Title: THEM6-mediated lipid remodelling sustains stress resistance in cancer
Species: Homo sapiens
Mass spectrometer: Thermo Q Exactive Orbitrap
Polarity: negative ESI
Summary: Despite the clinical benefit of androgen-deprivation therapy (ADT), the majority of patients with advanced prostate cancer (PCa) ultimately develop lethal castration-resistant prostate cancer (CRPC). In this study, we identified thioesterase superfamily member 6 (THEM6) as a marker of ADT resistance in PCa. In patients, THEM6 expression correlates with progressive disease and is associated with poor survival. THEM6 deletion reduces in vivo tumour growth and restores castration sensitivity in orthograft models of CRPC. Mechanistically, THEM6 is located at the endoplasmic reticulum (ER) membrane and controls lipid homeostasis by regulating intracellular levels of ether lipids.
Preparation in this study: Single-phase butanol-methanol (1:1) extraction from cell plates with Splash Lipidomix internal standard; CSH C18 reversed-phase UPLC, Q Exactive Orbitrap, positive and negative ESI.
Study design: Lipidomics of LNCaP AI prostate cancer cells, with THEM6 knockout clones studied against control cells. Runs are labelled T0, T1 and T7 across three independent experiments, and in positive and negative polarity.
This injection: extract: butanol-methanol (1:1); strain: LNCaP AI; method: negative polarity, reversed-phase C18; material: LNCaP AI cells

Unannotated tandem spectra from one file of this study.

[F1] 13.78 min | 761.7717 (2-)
Ion m/z|norm. int. [%]
116.6813|10
138.5901|10
176.9357|82
194.9471|100
200.0318|11
216.9282|12
256.9020|14
267.3363|12
293.7085|12
377.9171|12
704.7111|14
720.6086|14
722.7255|23
740.7332|23
838.7225|39
854.5465|14
1165.8044|13
1234.1566|17
1410.7783|16

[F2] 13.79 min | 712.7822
Ion m/z|norm. int. [%]
84.9773|16
96.9697|100
119.1160|15
176.9366|73
194.9466|93
216.9281|22
303.8402|18
551.2748|17
583.5970|17

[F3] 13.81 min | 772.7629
Ion m/z|norm. int. [%]
86.0832|10
87.8834|7
96.9697|58
176.9361|36
194.9467|36
371.3679|10
424.7959|51
442.8063|100
460.8189|81
478.8326|68
522.7753|13
540.7820|10
558.7949|18
576.8057|19

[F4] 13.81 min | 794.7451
Ion m/z|norm. int. [%]
63.0183|16
70.1026|17
84.9958|18
96.9695|88
155.9447|22
169.8601|18
189.9172|18
194.9464|22
198.9183|32
216.9298|20
342.1353|21
437.1702|23
464.7907|21
526.7435|71
544.7547|100
562.7613|28
580.7733|36

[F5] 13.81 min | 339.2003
Ion m/z|norm. int. [%]
78.9586|3
96.9696|4
187.0979|2
191.8947|2
339.2003|100

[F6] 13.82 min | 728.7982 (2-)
Ion m/z|norm. int. [%]
104.1037|10
105.5654|11
111.9305|12
190.0306|10
194.9471|49
198.9476|11
211.2650|10
222.9649|10
318.8763|19
336.8875|100
345.6581|12
371.0616|12
434.8661|77
461.6415|11
576.8042|44
584.1816|12
628.1954|12

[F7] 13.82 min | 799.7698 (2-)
Ion m/z|norm. int. [%]
117.5301|8
121.2099|8
153.0126|10
172.4993|10
176.9358|55
185.4718|10
194.9463|100
275.6105|11
281.9989|13
322.3970|14
670.4928|19
682.7340|18
700.7377|25
718.7476|76
816.7313|96

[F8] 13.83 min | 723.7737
Ion m/z|norm. int. [%]
55.0490|9
78.9589|13
96.9697|100
101.9988|10
130.0776|10
176.9362|42
194.9461|19
204.9768|11
216.9284|13
273.2318|11
328.2913|11

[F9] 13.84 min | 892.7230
Ion m/z|norm. int. [%]
73.1019|18
78.9591|21
96.9700|33
143.8221|17
176.9359|25
194.9467|36
241.2354|20
475.4764|19
482.8023|27
526.7489|27
544.7562|85
562.7676|34
573.8409|24
580.7777|72
598.7852|100
694.9106|18
722.2713|24
864.0308|18
877.2396|20

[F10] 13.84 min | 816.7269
Ion m/z|norm. int. [%]
69.8815|62
96.8790|55
96.9698|100
165.0168|54
198.9193|56
342.6889|58
602.7632|70

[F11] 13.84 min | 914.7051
Ion m/z|norm. int. [%]
96.9695|100
271.1348|29
566.7389|34
584.7487|59
620.7698|41
664.7208|36

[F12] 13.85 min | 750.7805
Ion m/z|norm. int. [%]
64.0449|5
76.9012|5
96.9696|47
155.8895|6
176.9356|26
194.9464|46
198.9184|6
216.9284|29
318.8773|23
336.8884|9
340.8566|8
391.6906|7
402.8167|13
420.8233|41
438.8348|48
456.8468|100
574.2034|6
632.1701|6

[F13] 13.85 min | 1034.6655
Ion m/z|norm. int. [%]
311.8944|73
475.1077|69
540.0385|81
722.7192|77
732.1060|100

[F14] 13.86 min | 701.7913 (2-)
Ion m/z|norm. int. [%]
96.9696|84
103.2085|9
129.0570|10
138.1450|10
148.6042|11
151.0649|12
176.9363|88
194.9463|100
215.8391|11
216.3934|10
300.0981|11
406.2567|9
541.5934|11
566.7389|12
602.7628|14
620.7698|18
682.7261|14
718.7485|74
760.7231|11
816.7280|13

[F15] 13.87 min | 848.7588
Ion m/z|norm. int. [%]
96.9696|23
176.9363|28
194.9465|65
271.7571|17
379.7011|13
425.1344|16
438.8350|33
456.8506|100
601.4022|15

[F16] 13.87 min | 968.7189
Ion m/z|norm. int. [%]
96.9697|19
176.9361|41
194.0418|21
194.9467|43
283.2880|22
460.8221|38
478.8302|31
548.2145|20
554.3445|23
576.8049|100
794.4087|23

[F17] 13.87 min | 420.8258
Ion m/z|norm. int. [%]
68.0735|16
80.9649|100
87.0337|16
242.1615|17

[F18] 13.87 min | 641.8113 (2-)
Ion m/z|norm. int. [%]
96.9696|81
112.9383|8
155.9014|9
176.9362|43
194.9467|100
216.9287|9
314.5047|9
526.7457|11
544.7570|36
562.7623|16
580.7779|35
598.7867|60
696.7646|56
802.8425|10
1139.6642|10

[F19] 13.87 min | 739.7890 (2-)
Ion m/z|norm. int. [%]
145.1816|11
173.2107|12
176.9359|15
194.9466|100
204.9596|14
386.6322|13
598.7896|51
696.7643|66
1147.5967|13

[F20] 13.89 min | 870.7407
Ion m/z|norm. int. [%]
83.9878|28
96.9696|50
114.1284|24
194.9471|56
259.2370|30
295.0594|26
312.7128|30
386.2269|29
408.7701|27
442.8093|100
460.8178|62
478.8313|52
488.2798|31
497.7887|29
530.9061|34
576.8098|59

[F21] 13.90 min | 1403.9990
Ion m/z|norm. int. [%]
152.9959|39
255.2332|100
281.2489|49
391.2260|30
409.2365|13
417.2412|6
673.4835|45
729.5102|4
809.4747|4
1403.9980|51

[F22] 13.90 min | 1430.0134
Ion m/z|norm. int. [%]
152.9960|42
255.2332|53
281.2489|100
391.2260|15
409.2359|6
417.2419|22
435.2521|9
673.4838|24
699.4997|22
1430.0142|50

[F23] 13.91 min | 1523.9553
Ion m/z|norm. int. [%]
152.9960|9
255.2330|40
281.2498|27
391.2255|15
417.2392|7
831.4569|31
1161.7454|3
1425.9796|100
1426.9740|7

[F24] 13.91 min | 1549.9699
Ion m/z|norm. int. [%]
152.9959|4
255.2330|15
281.2492|42
391.2242|3
417.2423|11
831.4604|12
857.4750|12
1451.9989|100
1453.0018|4

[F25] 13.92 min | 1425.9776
Ion m/z|norm. int. [%]
152.9963|14
255.2334|49
281.2488|34
391.2242|18
542.5667|5
831.4664|33
1425.9807|100

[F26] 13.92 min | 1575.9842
Ion m/z|norm. int. [%]
281.2487|41
417.2418|11
728.2626|3
800.4355|3
839.7650|3
857.4728|27
1213.7645|5
1478.0070|100

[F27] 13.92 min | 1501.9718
Ion m/z|norm. int. [%]
152.9959|18
194.7000|11
255.2329|100
266.5544|12
281.2495|58
391.2263|18
673.4775|67
878.7451|13
1356.2893|16
1403.9852|78

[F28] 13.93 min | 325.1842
Ion m/z|norm. int. [%]
62.9199|1
88.9582|1
160.9165|1
183.0124|2
287.1813|1
325.1849|100

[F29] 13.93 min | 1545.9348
Ion m/z|norm. int. [%]
172.1779|6
231.0614|9
255.2334|37
281.2494|16
293.6108|7
454.3032|8
538.5146|10
831.4594|46
1243.7620|12
1425.9730|100

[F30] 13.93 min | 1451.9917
Ion m/z|norm. int. [%]
152.9958|6
180.9396|5
255.2336|12
281.2488|65
303.3512|7
391.2261|8
417.2414|6
572.4399|7
831.4587|11
857.4680|21
871.5424|6
1451.9991|100

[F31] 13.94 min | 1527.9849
Ion m/z|norm. int. [%]
135.2020|9
152.9959|18
255.2333|17
281.2495|66
673.4864|12
742.5436|9
752.7267|9
958.9797|9
1184.5996|9
1251.1703|11
1342.1992|10
1430.0068|100

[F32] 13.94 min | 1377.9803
Ion m/z|norm. int. [%]
144.1777|8
152.9960|32
255.2333|100
281.2504|13
281.8529|9
323.6729|9
391.2279|18
508.0347|9
544.3167|11
647.4720|9
673.4838|11
946.1727|10
1034.4662|13
1377.9791|46

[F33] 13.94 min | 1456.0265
Ion m/z|norm. int. [%]
152.9960|26
281.2489|100
417.2417|23
435.2517|9
699.4993|31
755.5241|3
835.4946|4
1456.0278|34

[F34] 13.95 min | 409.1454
Ion m/z|norm. int. [%]
284.3297|3
287.8190|3
311.1689|100
356.2834|3

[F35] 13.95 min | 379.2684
Ion m/z|norm. int. [%]
61.7082|62
66.6182|81
87.5097|86
127.7874|96
141.5476|86
241.6845|100

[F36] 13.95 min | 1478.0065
Ion m/z|norm. int. [%]
121.0924|8
152.9954|15
215.2107|8
231.1152|9
248.9418|8
281.2491|100
319.8274|9
417.2400|9
419.3670|13
857.4885|27
1478.0068|92

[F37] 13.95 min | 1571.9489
Ion m/z|norm. int. [%]
117.6110|4
136.1354|5
188.4732|7
204.3886|6
255.2335|8
281.2483|30
314.4191|7
396.2249|10
596.3713|8
651.0089|9
662.9208|8
758.1249|9
788.8286|10
857.4763|12
1063.6584|10
1451.9856|100

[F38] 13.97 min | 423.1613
Ion m/z|norm. int. [%]
131.0748|3
205.1589|4
286.0991|3
325.1847|100
325.9678|25

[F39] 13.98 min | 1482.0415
Ion m/z|norm. int. [%]
135.1456|5
152.9960|34
165.8125|5
176.8273|6
193.0526|5
240.0421|6
279.2336|6
281.2487|100
291.1966|6
307.2649|36
314.3813|6
417.2410|24
435.2505|9
470.4689|7
699.5020|25
725.5143|21
794.3675|6
1482.0353|47

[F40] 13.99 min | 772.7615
Ion m/z|norm. int. [%]
58.0755|10
73.0276|12
96.9699|45
194.9465|24
318.8789|13
424.7972|49
442.8077|100
460.8186|62
478.8266|28
522.7772|17
576.7992|18
577.9283|14
619.4532|15
687.3638|14
692.4304|13

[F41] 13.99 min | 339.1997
Ion m/z|norm. int. [%]
96.9701|3
106.9197|2
131.8992|2
198.9170|2
284.2621|2
302.8707|3
339.2001|100

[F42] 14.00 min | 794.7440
Ion m/z|norm. int. [%]
86.0501|23
96.9696|45
344.6729|27
453.2349|30
526.7482|56
544.7584|100
562.7676|51

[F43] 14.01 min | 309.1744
Ion m/z|norm. int. [%]
80.9000|3
96.9601|12
195.1926|3
309.1761|100

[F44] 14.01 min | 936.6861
Ion m/z|norm. int. [%]
79.0566|71
96.9699|75
168.9854|92
439.2244|100

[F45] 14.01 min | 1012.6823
Ion m/z|norm. int. [%]
376.3704|94
389.1180|88
480.8067|90
508.1497|95
620.7778|100

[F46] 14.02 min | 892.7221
Ion m/z|norm. int. [%]
80.9436|22
96.9696|51
194.9465|24
526.7428|41
544.7547|100
562.7657|32
580.7734|35
598.7844|82

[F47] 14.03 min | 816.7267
Ion m/z|norm. int. [%]
65.0446|44
96.9695|100
452.8752|68
566.7355|78

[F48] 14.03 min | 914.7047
Ion m/z|norm. int. [%]
96.9697|76
154.1695|42
324.1725|53
328.3880|46
566.7310|56
584.7485|67
620.7671|100
628.7137|52
700.8549|49

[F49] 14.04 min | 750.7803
Ion m/z|norm. int. [%]
96.9696|49
160.0119|6
176.9361|15
194.9468|28
216.9281|34
318.8760|29
336.8899|9
362.0982|9
362.9034|7
402.8154|10
420.8257|35
438.8356|32
456.8463|100
507.1079|9
603.7553|8

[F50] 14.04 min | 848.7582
Ion m/z|norm. int. [%]
83.0040|19
96.9698|37
194.9470|100
271.1975|22
420.8278|36
438.8334|33
456.8477|86
584.4323|33
643.6668|22
693.0132|32
706.8746|26

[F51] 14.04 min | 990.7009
Ion m/z|norm. int. [%]
129.9739|19
166.0372|19
391.8896|21
544.7544|37
598.7885|100
850.6675|22

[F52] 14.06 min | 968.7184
Ion m/z|norm. int. [%]
75.9087|21
96.9696|61
169.8107|24
176.9363|47
194.9464|100
248.9396|25
442.8079|56
460.8199|29
468.1727|26
478.8300|59
572.8738|25
576.8046|97

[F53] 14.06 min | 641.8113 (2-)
Ion m/z|norm. int. [%]
96.9698|65
175.0087|8
176.9363|53
188.2469|8
194.9465|100
216.9290|31
274.5794|8
314.9031|11
318.8783|13
336.8900|9
411.1642|9
427.9621|8
456.8466|11
504.4570|9
544.7512|17
576.8109|10
580.7796|36
592.9731|10
598.7914|73
696.7640|38
792.9440|8
1189.1835|10

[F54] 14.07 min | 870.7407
Ion m/z|norm. int. [%]
96.9696|83
176.2126|20
176.9369|25
194.9467|33
270.1187|18
347.2845|19
370.7918|17
442.8076|100
460.8156|65
478.8239|74
576.8086|66
669.2524|20

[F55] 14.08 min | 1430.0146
Ion m/z|norm. int. [%]
152.9959|40
255.2340|62
281.2480|100
305.2285|13
435.2624|12
526.8317|13
673.4822|19
920.6157|10
1203.1449|12
1430.0121|50

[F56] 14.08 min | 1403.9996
Ion m/z|norm. int. [%]
96.9695|12
152.9957|69
161.0603|10
181.9810|11
255.2334|100
281.2488|51
391.2249|24
673.4768|31
1403.9817|49

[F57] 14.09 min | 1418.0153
Ion m/z|norm. int. [%]
152.9960|42
255.2344|100
269.2487|20
281.2498|47
295.2623|9
391.2247|43
561.0305|10
673.4843|41
687.4995|31
1357.6459|10
1418.0166|67

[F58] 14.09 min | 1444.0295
Ion m/z|norm. int. [%]
116.9794|13
152.9959|54
194.9479|11
204.8614|11
255.2327|42
269.2491|18
281.2487|100
363.9465|12
417.2418|16
899.1508|13
1444.0366|75

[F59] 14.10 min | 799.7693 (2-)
Ion m/z|norm. int. [%]
161.6975|10
175.1094|10
176.9359|21
177.5100|9
194.9465|100
201.7353|9
342.4642|14
554.3569|14
568.7048|13
615.2194|15
718.7485|66
816.7365|26

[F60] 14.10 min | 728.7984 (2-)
Ion m/z|norm. int. [%]
108.7178|8
110.5372|9
111.9902|9
137.3889|9
150.8626|10
176.9360|12
194.9468|43
211.1356|9
245.1309|10
300.8668|11
318.8782|19
336.8889|100
343.6919|10
385.9456|11
434.8647|48
576.8036|19
1179.7355|11
